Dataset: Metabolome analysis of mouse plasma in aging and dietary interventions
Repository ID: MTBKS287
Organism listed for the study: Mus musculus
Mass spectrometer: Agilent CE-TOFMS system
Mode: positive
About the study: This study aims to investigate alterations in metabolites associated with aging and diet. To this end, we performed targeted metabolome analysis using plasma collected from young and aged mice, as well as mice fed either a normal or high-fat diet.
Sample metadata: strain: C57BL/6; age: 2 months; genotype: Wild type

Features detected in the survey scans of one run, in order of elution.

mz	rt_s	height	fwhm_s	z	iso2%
253.078	2157	7.6e3	17	-	-
68.998	2157	6.3e3	61	-	-
105.055	2157	5.3e3	13	-	-
179.072	2157	3.2e3	15	-	-
87.076	2157	2.8e3	10	-	-
173.063	2157	2.6e3	9	-	-
310.237	2157	2.2e3	3	-	-
133.041	2158	9.6e3	4	1	-
151.056	2158	9.3e3	6	-	-
87.080	2159	2.8e3	19	-	-
68.022	2159	3.7e3	7	-	-
116.986	2159	2.4e3	5	-	-
67.026	2160	3.1e3	10	-	-
67.399	2160	2.3e3	5	-	-
64.020	2161	2.3e3	17	-	-
65.977	2161	8.7e3	5	-	-
162.034	2162	2.3e3	7	-	-
203.071	2163	2.3e3	3	-	-
195.032	2163	1.0e4	7	-	-
112.027	2163	9.3e3	15	-	-
68.018	2163	3.8e3	33	-	-
162.991	2163	3.8e3	5	-	-
179.038	2163	3.6e3	16	-	-
219.061	2163	3.4e3	18	-	-
84.961	2163	2.8e3	5	-	-
161.038	2164	1.2e4	27	-	-
163.020	2164	4.3e3	20	-	-
189.052	2164	3.9e3	23	-	-
83.149	2165	2.5e3	27	-	-
94.057	2167	3.3e3	3	-	-
67.309	2167	2.5e3	5	-	-
66.620	2167	4.4e3	5	-	-
111.065	2167	2.3e3	15	-	-
195.038	2168	8.0e3	12	-	-
354.289	2169	8.0e3	21	-	-
103.074	2169	6.1e3	21	-	-
253.084	2169	3.5e3	10	-	-
111.069	2169	2.3e3	19	-	-
360.243	2169	1.0e4	20	1	-
162.034	2169	2.4e3	12	-	-
